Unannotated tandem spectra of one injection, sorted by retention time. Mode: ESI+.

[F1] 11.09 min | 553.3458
553.3409 19
551.8423 4
551.6293 4
551.3529 35
550.6246 18
499.2859 8
498.2815 31
497.2794 100
482.2657 5
465.2506 7
442.2195 6
441.2096 6
352.9048 6
352.7986 5
288.1734 4
254.2812 5
226.9510 5
122.0968 5

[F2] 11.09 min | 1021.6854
1021.6705 78
1019.6794 13
947.6223 25
929.5928 25
919.5753 13
901.5547 15
831.5300 16
819.5153 13
763.4780 14
693.3934 16
553.8915 14
495.5666 19
494.5673 100
476.8676 13
409.2270 14
379.9183 16
298.2265 15
226.9487 23

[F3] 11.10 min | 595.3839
595.3806 100
591.5234 7
554.3387 12
553.3362 23
525.2945 10
498.2791 40
497.2762 90
493.5483 9
441.2130 11
388.8540 8
363.9279 7
362.9301 13
356.0697 7
252.9724 7
243.9446 8
226.9501 10
189.0801 7
135.1182 7

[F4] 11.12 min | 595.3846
595.3803 100
593.4688 11
593.3310 7
558.3659 7
553.3334 7
529.3180 7
525.2922 16
506.5675 7
497.2799 38
441.2129 10
430.9030 12
362.9268 12
347.1736 6
315.1511 6
282.3208 11
254.2821 7
226.9556 25
158.9653 7

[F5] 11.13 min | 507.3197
505.2785 42
504.8370 62
504.5156 45
479.2972 29
469.3295 49
466.5079 29
459.2111 39
437.2327 100
347.7968 27
315.1653 32
307.8065 28
294.9355 27
276.1560 30
254.2808 47
232.9763 28
226.9462 32
167.0194 43
155.1441 32

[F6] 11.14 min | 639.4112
639.4063 100
637.3552 11
608.3920 8
570.3159 12
569.3143 11
557.2559 12
494.5937 7
311.2900 8
282.3220 8
268.9570 8
267.9721 8
265.9654 7
253.1852 7
243.1184 7
158.9610 7
129.9883 7
122.0993 8
108.0799 7

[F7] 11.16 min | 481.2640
481.2630 100
479.1516 7
472.0913 7
464.5154 6
443.2942 7
442.2986 13
441.2927 37
417.1697 6
413.2966 7
397.1514 6
288.1572 6
285.2960 7
271.0828 6
270.3067 5
257.1018 6
256.2613 9
228.2359 10
210.0479 7

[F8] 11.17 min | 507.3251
507.3259 100
505.3315 11
504.5027 12
490.5034 11
459.2292 25
441.2986 22
437.2359 36
394.9017 13
343.9252 13
324.3256 11
274.1059 11
243.1143 10
210.1200 10
165.1061 11
165.0166 20
158.9753 10
144.0720 11
112.0533 12

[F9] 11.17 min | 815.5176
815.5125 100
783.4432 10
677.8166 11
647.0527 11
610.9376 10
542.9354 10
521.8259 10
494.5779 13
463.2937 10
398.3144 10
362.9296 13
309.9716 10
283.2189 11
266.9696 10
226.9499 46
158.9652 16
113.0753 10
108.0842 10

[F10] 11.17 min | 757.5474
757.5452 100
755.4538 27
505.3363 8
474.9454 8
462.3474 8
457.2475 8
400.9323 8
372.9177 7
329.2546 7
312.8270 8
308.1592 8
291.1040 7
282.8874 10
226.9525 14
225.0821 7
216.9215 7
216.1490 9
133.0788 7

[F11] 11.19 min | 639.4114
637.5416 55
637.4627 48
570.4476 100
569.4583 88
554.4533 63
526.7700 54
444.8277 52
375.2910 51
365.0164 59
337.0029 51
266.0234 48
265.3259 58
259.1757 49
257.2374 48
150.1682 64
123.1119 52
118.1105 53
94.0828 52

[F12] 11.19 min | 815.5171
813.7357 35
813.6614 48
745.6185 30
677.6488 37
608.9762 41
456.9392 30
343.3109 31
337.2219 30
303.3120 29
283.0395 29
283.0060 37
267.0309 29
266.0284 29
244.0024 30
227.0054 100
201.0069 36
159.0062 36
108.1102 30

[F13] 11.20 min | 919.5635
917.8011 100
885.9728 30
876.7653 45
834.7527 38
833.7589 37
832.7429 39
831.7602 27
816.7563 36
815.7413 35
676.4682 36
496.8983 29
478.4068 29
478.3763 30
363.0086 51
295.0168 30
227.0069 78
217.1600 30
203.0695 28

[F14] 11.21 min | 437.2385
435.4940 39
435.4304 40
434.4920 38
434.4523 44
434.4139 31
371.3294 40
319.3489 43
252.9969 49
227.0764 75
215.1565 48
184.9802 100
165.0883 43
136.0854 45
130.0530 44
126.1551 50

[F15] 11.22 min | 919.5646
918.0123 69
902.9791 76
901.9878 60
876.9969 28
833.9537 53
832.9437 100
787.9196 31
504.4828 34
503.4851 40
502.5000 28
492.4502 41
448.1212 35
431.1176 40
266.0895 33
227.0614 62
217.2078 41
175.1489 33
159.0381 36

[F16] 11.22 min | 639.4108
637.7028 73
636.6905 47
635.1694 47
607.2022 49
569.5880 100
431.1281 48
413.4549 62
364.1049 48
332.3389 46
315.3309 49
301.1245 54
266.0903 79
259.2408 46
237.2616 50
227.0634 73
159.1974 49
159.0392 47
122.1564 48

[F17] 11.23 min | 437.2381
435.6736 64
435.4266 100
434.9550 70
434.4984 71
392.3152 56
374.4406 62
368.3712 61
329.8362 61
322.0123 55
254.0460 51
236.2266 56
234.9677 58
217.0297 61
184.9794 96
159.0395 59
150.1273 55
123.1525 62
97.1108 55

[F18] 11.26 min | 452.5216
449.4444 100
413.4681 44
410.2002 67
384.3916 75
380.9996 68
371.3461 73
359.4404 81
359.0857 71
316.3440 75
315.1660 68
288.0874 70
247.0513 65
172.1980 75
108.0185 62

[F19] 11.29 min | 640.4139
638.6727 53
637.8022 65
637.7054 75
591.5801 43
570.5887 44
522.9470 49
476.4470 57
472.1808 42
470.1628 58
435.2460 51
434.3784 42
411.4866 45
363.0986 70
284.9429 43
266.0952 87
227.0626 100
176.0409 50
122.1538 47

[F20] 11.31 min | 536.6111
536.6093 58
535.0891 33
533.5026 27
518.7392 26
495.2968 27
494.7659 37
471.5575 25
469.5473 27
455.5366 27
305.3261 26
281.1913 27
277.1963 24
268.9885 28
266.0901 100
262.1982 26
227.0627 38
170.1424 33
130.0622 26

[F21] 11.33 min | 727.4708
725.9395 100
725.8491 21
725.3566 13
724.9760 13
724.5793 13
724.4347 13
685.7769 29
607.7033 13
593.1006 18
591.7729 29
508.5385 13
458.0642 14
296.1709 15
266.0906 13
227.0623 15
186.0034 13
180.1771 14
159.0383 16

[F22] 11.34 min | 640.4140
637.7014 90
569.5955 96
553.5892 55
520.8500 49
512.9385 62
465.0956 64
353.0689 64
333.3380 50
317.2431 67
305.3367 54
281.2882 76
272.3260 64
271.2823 50
267.0918 51
266.0904 50
227.0608 100
220.0698 52
122.1604 52

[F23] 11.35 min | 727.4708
725.9367 100
725.8555 12
725.3675 15
723.8625 19
686.7729 18
685.7618 21
657.6832 19
593.1072 19
592.7874 16
591.7825 32
517.6611 13
431.1178 20
306.0190 16
271.0234 12
253.0095 12
227.0621 22
217.0209 13
150.0396 12

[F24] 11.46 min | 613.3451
611.7604 59
610.9459 93
610.6674 100
583.3887 57
479.4405 60
464.5114 64
393.4077 72
366.3867 56
363.3446 54
359.3447 57
317.2534 65
282.1902 53
235.2269 57
207.2184 52
185.1571 54
183.1903 56
159.0430 67
133.0533 59

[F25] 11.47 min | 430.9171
429.3053 6
428.3888 6
415.3553 14
398.2990 7
376.2977 7
363.0090 10
323.1321 9
318.9486 5
315.1810 6
311.3644 5
295.0077 6
229.0039 6
227.0060 100
226.9648 7
186.1296 7
182.9416 5
160.0015 6
159.0017 27

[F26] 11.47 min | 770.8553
767.0376 11
728.6565 17
727.6607 22
704.0173 11
635.0471 13
635.0112 14
567.0186 24
530.5359 9
524.9800 9
499.0261 35
431.0145 45
363.0100 19
335.3503 12
318.2664 9
301.3389 11
227.0065 100
218.9669 10
159.0013 26

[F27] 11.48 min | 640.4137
638.8362 77
638.5599 74
573.9885 71
573.4927 60
570.4489 57
569.4586 100
536.7158 68
520.7072 58
393.2975 64
363.0170 77
313.3637 73
283.3273 92
266.0358 58
255.2965 88
225.2438 61
189.0357 57
159.0031 66
135.0400 57

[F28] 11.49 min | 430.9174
429.3174 20
429.2633 8
429.1754 5
428.9963 4
428.2405 6
416.2717 4
415.2520 6
365.1106 5
362.9232 8
344.6711 4
321.1255 4
318.8825 4
312.2921 4
227.9565 4
226.9512 100
163.1072 4
158.9645 26
122.0443 4

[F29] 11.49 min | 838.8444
835.5958 8
771.4763 12
770.8458 7
702.8555 16
636.8943 7
585.4411 11
566.8837 30
498.9036 13
430.9182 8
401.9332 13
362.9194 15
294.9356 8
292.2090 8
291.1909 10
265.9721 7
226.9518 100
158.9616 21
140.1525 7

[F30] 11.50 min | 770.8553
770.8553 14
768.5040 11
728.4894 21
727.4786 28
702.8552 14
634.8777 28
633.9165 10
606.8955 14
566.8893 14
498.9003 26
430.9140 23
362.9241 33
333.9443 10
265.9609 9
243.9415 11
228.9582 14
226.9520 100
158.9601 10

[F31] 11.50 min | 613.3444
613.3409 100
611.4144 10
578.8434 7
522.5763 6
509.2722 7
394.2216 7
311.2975 7
304.9741 6
300.0654 6
282.3200 7
275.1022 7
242.9322 7
226.9494 11
221.1401 7
202.9892 7
200.8596 7
160.9639 7
122.0927 7

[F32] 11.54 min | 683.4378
683.4322 100
681.8256 4
681.5607 11
681.4805 6
681.2593 5
637.5929 4
618.4952 6
609.9176 4
481.2583 4
480.7607 4
447.8973 4
429.0691 4
343.8576 4
297.2750 5
226.9527 12
213.1071 4
185.1325 4
175.9525 5

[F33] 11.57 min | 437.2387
437.2352 100
435.2895 4
434.7644 4
434.2935 8
434.1961 4
433.0522 4
373.1544 4
296.6882 4
271.1210 4
261.1278 4
252.8707 6
233.0088 5
184.8850 5
180.0148 4

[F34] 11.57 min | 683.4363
683.4310 100
681.5576 40
681.4229 10
679.4938 12
617.5055 11
614.3378 9
613.3378 17
607.6533 9
597.3358 12
499.0900 8
493.2249 9
465.2172 8
430.9079 11
375.9355 9
363.3164 9
254.9035 9
226.9471 21
158.9621 14

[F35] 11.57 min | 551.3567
551.3531 100
548.5823 11
526.4395 7
522.8563 9
510.0744 8
509.5563 8
492.5400 9
483.5485 7
482.2705 8
481.2624 31
391.2107 9
265.9678 8
254.2874 8
215.0872 7
186.0841 8
170.1871 7
156.0372 9
108.0836 8

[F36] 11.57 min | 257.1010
257.0994 100
255.1887 6
255.1132 6
240.1536 9
239.1430 8
189.0922 6
153.1001 9
71.8849 6

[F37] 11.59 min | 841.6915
841.6853 66
839.7418 12
771.8805 10
771.4748 11
635.8834 11
634.8836 25
566.8975 15
431.9045 15
430.9120 14
425.2975 10
362.9313 28
301.0067 10
294.9379 11
291.1927 24
226.9502 100
158.9635 21
129.9925 10
91.9810 10

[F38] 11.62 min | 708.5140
708.5088 62
706.4972 9
705.7688 9
665.4540 10
664.4550 38
663.4516 100
608.3944 10
607.3898 30
552.3347 24
551.3295 27
497.2709 11
496.2683 36
495.2668 93
439.2031 25
430.9153 13
401.9333 10
383.1392 9
226.9539 13

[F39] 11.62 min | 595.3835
595.3822 100
592.3738 6
565.8544 6
525.2927 13
520.3493 7
492.5420 8
464.5368 6
449.2688 6
403.3390 6
362.9232 15
294.9368 7
282.3099 8
263.1299 6
258.9112 7
226.9505 16
171.0743 6
143.0942 7
125.0596 5

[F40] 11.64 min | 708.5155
708.5143 68
665.4586 12
664.4573 41
663.4537 77
608.4018 12
607.3914 29
553.3378 6
552.3293 19
551.3278 55
497.2698 15
496.2702 31
495.2658 100
441.2254 6
440.2056 13
439.2034 32
384.1422 6
383.1389 12
362.9315 7

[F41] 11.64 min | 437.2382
437.2349 100
435.2971 5
435.2158 4
435.1694 7
434.1652 6
429.7763 6
404.9839 4
375.3126 6
374.2799 5
373.1680 7
322.0182 5
320.8640 5
300.9698 6
214.2515 6
184.8881 4
163.0007 5
155.0625 6
129.9861 5

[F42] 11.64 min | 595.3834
595.3814 100
593.5125 12
592.4042 9
525.2883 30
507.5854 7
493.5533 9
492.5572 14
457.8406 7
430.9086 7
388.8544 8
376.2038 9
362.9335 17
282.3195 12
268.2983 8
261.1259 8
226.9521 15
185.8951 8
125.1421 8

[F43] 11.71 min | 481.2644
479.4124 40
479.3633 53
478.6628 53
469.4160 34
463.3762 38
463.0721 46
453.3488 37
443.4438 36
443.4018 40
442.4048 34
441.4065 100
337.2084 34
327.9664 34
287.2170 30
283.2066 37
227.2224 40
227.0038 36
130.0233 47

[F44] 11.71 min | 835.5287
833.8167 5
771.6815 10
703.0430 8
685.6041 5
636.0378 5
635.0337 6
567.0286 17
431.0270 13
363.0175 12
266.0295 5
227.0098 37
176.1903 4
175.0797 5
174.1704 5
174.1285 9
173.1229 100
159.0023 10
138.1051 5

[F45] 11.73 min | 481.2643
481.2623 100
479.2734 6
478.2737 6
478.1565 6
442.3021 8
441.3001 17
434.2562 7
433.3069 6
415.1872 7
393.2188 7
348.0717 6
282.3054 8
258.2872 6
226.9564 6
226.2572 7
199.1680 7
177.1061 6
107.0870 7

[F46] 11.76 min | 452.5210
452.5171 100
450.4122 7
450.1082 8
449.3062 9
413.2730 9
409.2639 7
387.2460 8
385.8373 10
385.1897 9
365.1635 11
339.6565 10
337.1669 8
319.0030 8
284.3216 7
267.1481 12
240.0679 10
214.2568 8
129.9858 14

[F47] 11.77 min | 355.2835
355.2808 100
353.3114 7
353.2655 5
342.9105 7
285.9381 6
274.9926 6
245.2080 9
221.1133 6
215.0587 6
193.0999 6
158.9650 7

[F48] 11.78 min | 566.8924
565.3282 12
564.6124 9
564.3054 8
563.3284 7
493.2131 8
492.5282 11
430.9122 33
363.9297 9
362.9268 59
307.2302 7
294.9410 11
282.3146 7
265.9764 8
256.2597 7
226.9514 100
185.8946 8
158.9626 27
129.9904 7

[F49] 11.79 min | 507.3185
507.3212 100
505.5428 12
505.3242 22
505.2105 9
504.2760 11
497.3190 9
492.2235 8
459.2117 16
441.2947 15
439.1490 15
437.2323 18
421.2361 11
411.7358 12
402.7831 11
340.1703 8
297.1487 9
226.9556 11
149.0909 9

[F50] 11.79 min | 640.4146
640.4095 100
638.6967 16
637.3658 22
606.9293 13
570.3168 26
569.3030 20
567.8345 15
499.0160 13
496.5470 13
432.9127 16
401.9385 21
354.8507 16
301.2039 20
283.3224 13
283.2621 13
265.9581 29
226.9620 32
135.0004 13

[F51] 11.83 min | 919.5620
918.0156 16
918.0012 9
917.0450 8
645.5757 17
615.5651 9
608.5618 11
607.5440 14
548.5049 18
545.5437 8
539.5086 11
505.4842 10
504.4914 25
503.4867 100
477.4921 11
431.1235 8
295.0761 12
266.0882 11
227.0620 34

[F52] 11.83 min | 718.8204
715.8961 26
715.7808 37
701.8058 34
694.0862 28
658.6389 28
650.7476 25
649.6168 31
618.8016 25
584.1649 29
433.3837 37
431.1210 25
394.4441 31
383.1278 29
363.0986 39
271.2762 32
227.0605 100
159.0597 25
159.0412 56

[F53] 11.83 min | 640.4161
637.7003 58
636.8883 81
621.6962 66
621.0618 57
595.0701 68
570.5878 99
557.5497 56
474.9973 58
470.1763 70
363.1104 65
331.2448 62
269.9990 60
266.0922 67
235.1268 61
201.0499 56
159.0400 100
130.0489 61
122.1584 56

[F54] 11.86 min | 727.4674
725.7579 13
725.6163 12
723.5796 10
687.6110 11
686.6004 33
685.6020 100
657.5297 10
485.4764 9
435.3316 9
431.0190 9
373.3554 13
363.0149 14
349.2964 9
345.1052 11
295.0077 9
267.2355 11
227.0035 11
187.0785 10

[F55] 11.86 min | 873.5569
871.7754 13
771.0319 17
597.4065 17
596.3965 19
595.4011 35
594.3953 22
567.0283 26
535.3632 36
441.4091 12
431.0160 27
405.0128 11
389.9884 16
367.7401 12
363.0186 10
266.0237 21
228.0130 12
227.0054 100
159.0019 16

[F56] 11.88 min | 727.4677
725.7660 19
725.6400 13
725.5952 12
720.0436 14
688.6115 19
687.6001 28
686.6044 51
685.5988 100
660.9675 16
657.5190 17
596.2117 11
579.9833 13
527.4402 12
494.3843 11
482.6598 13
256.9686 13
255.1911 15
198.0237 12

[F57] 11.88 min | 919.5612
917.7702 40
901.7435 18
607.3992 39
605.4175 15
584.0115 16
565.3999 15
546.3938 15
545.3834 18
539.3724 16
537.3787 16
504.3730 47
503.3672 100
494.6885 15
431.0132 20
363.0176 16
266.0315 15
242.9885 15
227.0082 19

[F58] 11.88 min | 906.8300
904.7764 25
903.9049 17
903.7730 53
902.8187 13
771.0353 28
703.0172 25
661.4666 11
635.0239 34
569.0387 12
567.0298 19
562.3822 14
432.0115 16
431.0191 37
295.0135 17
266.0217 14
227.0071 100
223.2196 11
159.0037 27

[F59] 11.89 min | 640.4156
638.7028 63
630.7393 57
571.4524 70
570.4435 82
569.4547 59
511.6787 54
440.0617 60
376.2932 58
352.9848 54
311.3628 100
284.3295 90
269.0310 53
241.0951 60
227.0066 92
198.0233 61
186.1347 55
159.0046 67
152.0039 60

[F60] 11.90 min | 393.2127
391.4169 64
391.3657 47
391.2974 45
391.2397 47
362.2692 49
360.7617 50
349.3375 51
327.2602 64
325.1320 50
271.1383 51
197.0613 47
185.0992 54
159.0024 100
149.0592 45

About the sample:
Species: Cyanobacteria
Instrument: maXis
Preparation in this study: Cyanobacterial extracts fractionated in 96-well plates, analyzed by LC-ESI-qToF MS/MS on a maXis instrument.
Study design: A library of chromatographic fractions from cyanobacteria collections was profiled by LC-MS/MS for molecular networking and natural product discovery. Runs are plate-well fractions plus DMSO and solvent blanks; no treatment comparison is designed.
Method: LC-ESI-qToF MS/MS, maXis
Project: Cyanobacteria
